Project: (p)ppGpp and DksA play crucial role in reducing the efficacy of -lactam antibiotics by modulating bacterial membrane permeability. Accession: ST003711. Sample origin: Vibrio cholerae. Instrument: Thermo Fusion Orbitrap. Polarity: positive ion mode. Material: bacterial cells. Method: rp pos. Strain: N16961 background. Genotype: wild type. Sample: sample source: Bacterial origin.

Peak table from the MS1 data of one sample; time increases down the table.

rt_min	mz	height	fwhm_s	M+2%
11.88	236.9151	2.5e4	25	-
11.88	80.9480	2.2e4	58	-
11.88	277.0959	2.2e4	46	-
11.88	163.0390	2.0e4	74	-
11.88	138.9894	1.9e4	51	-
11.88	88.9527	1.7e4	39	-
11.88	152.9472	1.6e4	30	-
11.88	81.0171	1.4e4	53	-
11.88	137.0295	1.3e4	51	-
11.88	142.9184	1.3e4	26	-
11.88	107.0017	1.2e4	34	-
11.88	203.0591	1.0e4	44	-
11.88	190.8482	9.6e3	25	-
11.88	239.0891	8.9e3	30	-
11.88	164.9158	8.6e3	18	-
11.88	139.0502	7.8e3	39	-
11.88	179.1042	7.4e3	44	-
11.91	140.0319	2.3e4	62	-
11.91	71.9520	2.1e4	41	-
11.91	144.9809	1.6e4	41	-
11.91	407.3133	1.2e4	14	-
11.91	217.0384	1.2e4	39	-
11.91	230.9663	1.1e4	25	-
11.91	214.9176	9.4e3	25	-
11.91	213.1469	8.8e3	12	-
11.91	183.1013	8.6e3	14	-
11.91	254.9256	7.6e3	11	-
11.94	160.9600	2.6e4	39	-
11.94	345.1949	2.1e4	46	-
11.94	319.1416	1.5e4	49	-
11.94	332.3312	1.5e4	26	-
11.94	467.4096	9.3e3	14	-
11.94	524.3711	8.8e3	14	-
11.94	313.1986	7.0e3	28	-
11.97	88.9911	4.7e4	44	-
11.97	174.9756	3.4e4	37	-
11.97	359.2105	3.0e4	41	-
11.97	246.9438	2.0e4	35	-
11.97	341.8146	1.9e4	28	-
11.97	181.0020	1.7e4	49	-
11.97	219.0540	1.6e4	41	-
11.97	252.9612	1.6e4	28	-
11.97	241.2050	1.3e4	32	-
11.97	103.0060	1.3e4	57	-
11.97	107.9669	1.2e4	49	-
11.97	179.0225	1.1e4	41	-
11.97	220.9348	1.1e4	28	-
11.97	151.0164	8.5e3	26	-
11.99	398.2415	3.5e4	14	-
11.99	197.0177	1.9e4	35	-
11.99	162.9588	1.7e4	33	-
11.99	455.4170	1.3e4	23	-
11.99	207.0628	1.2e4	41	-
11.99	232.9282	1.0e4	28	-
11.99	325.1353	1.0e4	23	-
11.99	122.9749	9.1e3	23	-
11.99	80.0247	6.6e3	16	-
12.02	144.9482	4.1e4	39	-
12.02	158.9630	4.0e4	37	-
12.02	120.0198	2.5e4	69	-
12.02	121.0174	2.2e4	26	-
12.02	342.0655	2.0e4	14	-
12.02	393.2862	1.2e4	28	-
12.02	212.0530	1.0e4	46	-
12.02	224.9663	9.6e3	21	-
12.02	141.0312	8.0e3	34	-
12.02	238.9456	7.1e3	21	-
12.02	341.2665	7.0e3	23	-
12.02	99.0918	6.1e3	9	-
12.05	153.0051	2.3e4	48	-
12.05	256.0792	2.2e4	51	-
12.05	193.1199	1.3e4	65	-
12.05	121.9887	1.2e4	21	-
12.05	171.1013	8.7e3	21	-
12.05	483.3268	8.6e3	11	-
12.05	311.2558	8.2e3	26	-
12.05	263.9341	6.7e3	7	-
12.05	164.0803	6.2e3	18	-
12.08	113.0190	2.2e4	46	-
12.08	138.0550	6.6e3	27	-
12.11	317.1151	6.9e3	18	-
12.14	313.2140	2.3e4	42	-
12.14	139.0546	1.8e4	48	-
12.14	219.0276	1.6e4	35	-
12.14	255.1357	1.4e4	32	-
12.14	192.0084	9.8e3	62	-
12.14	298.9540	9.2e3	21	-
12.17	255.1721	3.4e4	51	-
12.17	299.1983	1.2e4	48	-
12.17	271.0328	9.0e3	32	-
12.17	305.1904	6.0e3	23	-
12.17	181.0835	5.2e3	9	-
12.20	205.0119	1.9e4	60	-
12.20	159.9823	1.4e4	65	-
12.20	325.1776	1.0e4	51	-
12.20	116.0166	8.5e3	105	-
12.20	79.0543	7.0e3	11	-
12.20	129.0534	6.4e3	32	-
12.20	225.1487	5.6e3	14	-
12.23	376.2596	2.2e4	53	-
12.23	327.0082	6.0e3	34	-
12.23	143.9986	5.6e3	16	-
12.26	213.0006	1.3e4	46	-
12.26	151.9746	7.7e3	101	-
12.26	226.1590	7.0e3	27	-
12.29	217.0319	1.0e4	51	-
12.32	149.9974	2.4e4	80	-
12.32	237.1851	6.7e3	16	-
12.35	135.0233	3.7e4	51	-
12.35	150.0059	2.0e4	55	-
12.35	141.0910	1.5e4	12	-
12.35	175.9884	9.4e3	37	-
12.35	191.1642	5.3e3	11	-
12.35	95.0605	5.1e3	12	-
12.38	164.1363	7.9e3	42	-
12.38	249.1850	7.0e3	23	-
12.38	237.1461	6.1e3	12	-
12.38	224.9563	5.5e3	32	-
12.38	279.2724	5.4e3	14	-
12.41	478.1462	1.1e4	101	-
12.44	197.1173	5.9e3	14	-
12.44	301.2374	5.9e3	16	-
12.47	141.0909	1.9e4	7	-
12.47	225.1823	1.6e4	85	-
12.47	183.1010	1.0e4	39	-
12.47	234.9462	9.9e3	53	-
12.47	173.9615	6.8e3	60	-
12.47	179.1053	5.8e3	39	-
12.49	107.0284	9.3e3	66	-
12.49	479.1435	9.1e3	46	-
12.49	203.1278	6.2e3	11	-
12.52	284.9286	6.2e3	60	-
12.52	88.0394	5.7e3	28	-
12.52	231.0112	5.6e3	39	-
12.52	185.0802	4.9e3	16	-
12.52	151.0068	4.9e3	9	-
12.52	139.9529	4.9e3	11	-
12.58	175.1102	4.7e3	14	-
12.61	185.0057	7.7e3	85	-
12.61	181.0840	4.7e3	9	-
12.64	88.9685	6.8e3	41	-
12.64	267.1957	6.4e3	14	-
12.67	242.2196	6.8e3	39	-
12.67	161.0961	5.8e3	21	-
12.67	318.1444	4.8e3	20	-
12.70	139.0503	6.2e3	28	-
12.73	183.1015	1.2e4	46	-
12.73	280.0968	9.0e3	64	-
12.73	194.1468	7.7e3	18	-
12.73	81.0529	7.0e3	37	-
12.73	197.1173	6.7e3	28	-
12.73	133.9661	6.3e3	82	-
12.73	171.0334	6.3e3	14	-
12.73	195.1008	6.2e3	18	-
12.73	117.0547	5.8e3	18	-
12.73	206.0668	5.7e3	62	-
12.73	251.2006	5.1e3	14	-
12.73	220.1778	4.9e3	16	-
12.76	129.0546	8.7e3	21	-
12.76	110.0601	5.8e3	23	-
12.76	229.1420	4.6e3	11	-
12.76	144.1100	4.5e3	21	-
12.76	186.1570	4.3e3	23	-
12.79	133.9616	7.3e3	46	-
12.79	141.0546	5.5e3	23	-
12.79	139.1392	4.1e3	9	-
12.82	299.1264	8.0e3	50	-
12.82	235.1904	6.6e3	62	-
12.82	225.1479	5.5e3	23	-
12.82	165.1638	5.5e3	32	-
12.85	171.1016	1.2e4	48	-
12.88	165.0910	1.5e4	39	-
12.88	175.0965	6.5e3	85	-
12.88	203.0591	5.5e3	11	-
12.91	278.1833	7.2e3	18	-
12.91	327.0082	6.2e3	34	-
12.91	163.0752	5.9e3	41	-
12.91	247.2057	4.5e3	12	-
12.94	164.1362	6.4e3	36	-
12.94	270.2509	6.2e3	52	-
12.94	594.1586	5.2e3	25	-
12.97	173.0796	7.9e3	76	-
12.97	181.0846	5.4e3	20	-
12.97	293.2880	5.3e3	25	-
13.00	236.2090	5.6e3	16	-
13.00	306.2428	5.5e3	28	-
13.00	239.2370	5.2e3	11	-
13.03	129.0544	8.3e3	20	-
13.03	289.2374	5.8e3	11	-
13.03	272.2302	5.6e3	18	-
13.03	195.0998	5.3e3	55	-
13.06	165.0909	2.1e4	11	-
13.06	158.1257	7.2e3	30	-
13.06	193.1223	5.6e3	55	-
13.06	331.2844	5.0e3	16	-
13.06	167.0693	5.0e3	34	-
13.12	142.0863	6.6e3	48	-
13.12	239.0761	4.8e3	20	-
13.15	111.0554	6.1e3	46	-
13.15	112.0839	5.2e3	14	-
